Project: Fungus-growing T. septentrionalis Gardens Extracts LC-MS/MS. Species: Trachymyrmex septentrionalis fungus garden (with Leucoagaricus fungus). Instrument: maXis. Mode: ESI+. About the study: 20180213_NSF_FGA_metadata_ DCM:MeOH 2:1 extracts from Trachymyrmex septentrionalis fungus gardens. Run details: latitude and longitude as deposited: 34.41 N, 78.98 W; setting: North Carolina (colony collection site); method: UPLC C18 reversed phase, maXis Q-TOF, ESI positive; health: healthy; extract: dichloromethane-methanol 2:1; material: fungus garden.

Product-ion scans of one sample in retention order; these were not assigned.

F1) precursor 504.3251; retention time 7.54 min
medium (10 to 40%): 166.0894; 182.1111; 193.1005; 276.1248; 331.1911; 393.2050; 444.3127 | tall (over 40%): 165.0695; 165.0865; 181.1173; 223.1042; 254.1395; 255.1057; 285.1796; 335.1480; 335.2628; 392.2042; 395.1682

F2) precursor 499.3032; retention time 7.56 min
short (up to 10%): 153.0443; 182.1288; 253.1521; 254.0151; 390.1975 | medium (10 to 40%): 148.0067; 150.1197; 163.1131; 165.0828; 171.0142; 181.1250; 190.1158; 208.1342; 221.1483; 236.1315; 246.1105; 284.9877 | tall (over 40%): 499.2970

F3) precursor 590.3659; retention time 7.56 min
medium (10 to 40%): 185.0753; 216.1312; 223.0905; 234.1479; 280.1277; 280.1524; 341.1267; 358.1909; 363.1776; 365.1252; 366.9672; 378.9389; 414.2426; 478.2390; 498.3440; 530.3481; 531.3465 | tall (over 40%): 590.3615

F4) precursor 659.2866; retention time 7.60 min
short (up to 10%): 159.0835; 279.0166; 305.0210; 471.2507; 487.2881; 563.6894; 575.0000; 599.3271; 619.4692; 637.3305; 640.3068 | medium (10 to 40%): 136.0619; 267.1179; 329.2340; 430.1783; 529.3072; 596.9362 | tall (over 40%): 659.2876

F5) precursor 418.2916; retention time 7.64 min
short (up to 10%): 148.9378; 169.0619; 189.0887; 240.9434; 265.1914; 280.2552; 306.1673 | medium (10 to 40%): 307.1680 | tall (over 40%): 418.2876

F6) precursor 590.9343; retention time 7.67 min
medium (10 to 40%): 99.0727; 107.0716; 175.1319; 244.1312; 260.1206; 263.1447; 296.1492; 341.0281; 412.2776; 425.3058; 471.3118; 588.3511; 589.3508 | tall (over 40%): 117.0892; 233.1754; 262.1448; 530.3470; 531.3459

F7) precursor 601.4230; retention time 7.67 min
tall (over 40%): 117.0899; 175.0250; 211.9892; 255.1645; 313.2024; 332.2258; 364.1524; 390.2549; 409.2543; 447.3057; 487.3108; 505.3308; 505.3677; 511.5494; 521.3940; 543.3992; 563.3771; 564.3690

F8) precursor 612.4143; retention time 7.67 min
short (up to 10%): 115.1064; 165.0746; 176.1311; 177.0950; 182.0848; 186.1212; 192.9166; 242.1037; 310.1013; 311.1137; 324.0234; 361.2025; 445.1848; 448.2868; 488.1579; 576.2401; 609.3664 | tall (over 40%): 612.4084

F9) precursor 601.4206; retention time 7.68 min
medium (10 to 40%): 197.0057; 206.1137; 313.2056; 372.2488; 380.1964; 387.2350; 447.2970; 506.3498 | tall (over 40%): 115.0725; 117.0924; 233.1840; 314.2065; 371.2362; 389.2531; 390.2382; 448.2980; 505.3366; 563.3808

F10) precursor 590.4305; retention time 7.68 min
medium (10 to 40%): 111.8616; 157.1176; 161.0581; 166.1231; 235.1425; 244.1323; 280.1573; 367.2608; 425.2923; 463.2592; 521.3533; 587.4150 | tall (over 40%): 107.0852; 175.1349; 234.1744; 478.2490; 530.3417; 531.3481

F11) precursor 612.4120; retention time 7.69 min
short (up to 10%): 117.0913; 175.0313; 175.1274; 215.1403; 237.1126; 255.1547; 318.1246; 331.2057; 368.2647; 390.1682; 395.2990; 402.3340; 444.7327; 447.2953; 485.1682; 505.3366; 609.3452 | tall (over 40%): 612.4191

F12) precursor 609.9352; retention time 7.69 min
tall (over 40%): 117.0867; 175.1273; 241.2076; 279.1165; 300.2712; 305.1972; 336.8846; 364.2155; 379.1993; 427.3131; 445.2757; 448.3035; 463.4562; 487.3267; 506.1623; 549.3994; 555.3638; 563.3793

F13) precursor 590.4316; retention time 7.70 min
medium (10 to 40%): 115.0789; 157.1260; 166.1248; 202.1325; 233.1753; 251.1835; 260.1330; 262.1490; 280.1477; 343.2986; 354.7053; 451.1338; 588.3253 | tall (over 40%): 117.0907; 175.1308; 530.3471; 587.4050; 588.3791

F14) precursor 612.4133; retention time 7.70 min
short (up to 10%): 157.1227; 175.1334; 233.1743; 245.1123; 248.9844; 249.1076; 266.1854; 323.2531; 336.1530; 337.2201; 390.2711; 435.3376; 447.2830; 513.3626; 539.3182; 563.3497; 610.4592 | tall (over 40%): 612.4163

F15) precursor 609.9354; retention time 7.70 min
tall (over 40%): 117.0800; 233.1840; 273.0346; 291.1192; 291.2050; 324.2234; 331.2042; 331.7179; 389.2538; 397.1329; 447.1789; 447.2929; 452.0100; 453.3024; 606.3321; 606.4719; 607.3361; 608.3398

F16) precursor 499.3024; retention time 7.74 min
short (up to 10%): 119.0859; 153.0033; 197.0804; 205.1665; 209.0904; 209.1268; 210.8746; 212.1445; 217.0880; 237.1720; 242.8413; 334.1811; 337.2246; 426.2151; 431.2485; 497.4704 | medium (10 to 40%): 335.2186 | tall (over 40%): 499.3056

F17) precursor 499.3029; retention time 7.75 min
short (up to 10%): 107.0561; 155.0764; 184.9755; 185.0929; 193.1210; 217.1071; 254.1296; 255.1216; 257.2214; 335.2142; 336.2256; 338.1134; 390.2106; 411.2683; 421.0349; 442.2940; 478.8454 | tall (over 40%): 499.3024

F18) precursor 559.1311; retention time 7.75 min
short (up to 10%): 187.1023; 224.0564; 226.1272; 227.0370; 268.9817; 284.0474; 303.0643; 363.3321; 461.2700; 557.4123 | medium (10 to 40%): 196.8676; 223.0667; 225.0581; 287.0204; 301.0616; 301.2070; 357.0693 | tall (over 40%): 559.1360

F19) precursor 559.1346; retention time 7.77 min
short (up to 10%): 121.0938; 224.0425; 225.0335; 226.0413; 227.0402; 240.1427; 242.1056; 268.9910; 281.0489; 299.2362; 301.2038; 303.0243; 357.0639; 504.3432; 557.4087 | medium (10 to 40%): 268.9671; 286.0076 | tall (over 40%): 559.1317

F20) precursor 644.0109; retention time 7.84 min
short (up to 10%): 111.1047; 230.1162 | medium (10 to 40%): 155.0180; 159.9394; 283.0191; 339.2272; 421.2415; 435.3019; 463.2073; 469.3459; 528.3571; 571.3785; 640.2684; 641.8851; 644.0082 | tall (over 40%): 641.4356; 641.9436; 642.4435

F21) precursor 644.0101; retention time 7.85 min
short (up to 10%): 123.0901; 163.0927; 196.1390; 204.0251; 215.1700; 217.0852; 231.0989; 250.1136; 281.1506; 292.2603; 423.8372; 445.3144; 525.2941; 527.3282; 641.8430 | medium (10 to 40%): 642.4384 | tall (over 40%): 641.4377; 641.9348

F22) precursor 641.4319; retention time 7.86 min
tall (over 40%): 95.0820; 283.2657; 296.8831; 301.1271; 317.1808; 388.2758; 410.2408; 416.3498; 423.3104; 440.0816; 448.2753; 459.3420; 505.3365; 581.1068; 585.4837; 597.1722; 621.4128; 639.2936

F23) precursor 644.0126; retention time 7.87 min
short (up to 10%): 162.9846; 252.0819; 283.1198; 310.8467; 325.0112; 363.2622; 389.2470; 400.7349; 407.9184; 502.4054; 535.2556; 543.3444; 579.0399; 641.2057; 642.2599 | medium (10 to 40%): 642.4396 | tall (over 40%): 641.4313; 641.9333

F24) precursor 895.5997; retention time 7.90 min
short (up to 10%): 96.0788; 141.0988; 199.0523; 306.1701; 343.1169; 577.2105; 678.3456; 811.6190; 839.7036 | medium (10 to 40%): 156.0412; 168.0653; 266.0369; 284.0500; 305.0887; 323.0927; 324.1014 | tall (over 40%): 198.0506; 341.1079

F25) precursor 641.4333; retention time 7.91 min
short (up to 10%): 117.0905; 137.0060; 157.1152; 173.1091; 235.1589; 259.1671; 263.1444; 332.2884; 389.2378; 429.9947; 468.2193; 479.2307; 547.3600; 557.0452; 603.5333; 619.4393; 638.9362 | tall (over 40%): 641.4329

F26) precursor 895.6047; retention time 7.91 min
medium (10 to 40%): 126.0501; 157.0362; 169.0609; 180.0449; 193.0998; 199.0644; 248.0180; 305.0852; 324.1073; 342.1146; 370.9958; 661.9806 | tall (over 40%): 156.0383; 168.0641; 198.0530; 284.0521; 323.0979; 341.1091

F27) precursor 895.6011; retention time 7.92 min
short (up to 10%): 126.0536; 180.0414; 184.0348; 184.0635; 248.0329; 249.0435; 285.0515; 356.2019; 520.5769; 819.2457 | medium (10 to 40%): 150.0516; 156.0387; 168.0626; 284.0499; 305.0886; 323.1041 | tall (over 40%): 198.0527; 341.1100

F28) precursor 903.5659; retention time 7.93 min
medium (10 to 40%): 226.0706; 295.1039; 299.2451; 311.2661; 313.1676; 339.1750; 349.0745; 401.2104; 413.3720; 571.0923; 575.5123; 577.5156; 578.5269; 762.5037; 860.5207; 863.2608 | tall (over 40%): 306.0320; 903.5638

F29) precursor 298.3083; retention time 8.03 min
short (up to 10%): 157.8299; 205.1216; 215.8889; 282.2793 | medium (10 to 40%): 107.0455; 120.0760; 145.0943; 228.1528; 257.1458; 257.1993; 283.0385 | tall (over 40%): 298.3067

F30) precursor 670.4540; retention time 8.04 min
short (up to 10%): 125.1342; 149.0938; 163.1013; 171.0125; 176.0703; 226.0462; 242.8488; 263.1214; 370.3252; 450.1480; 512.1742; 579.3560; 607.4006; 621.4189; 624.0433; 644.6035 | medium (10 to 40%): 622.0195 | tall (over 40%): 670.4570
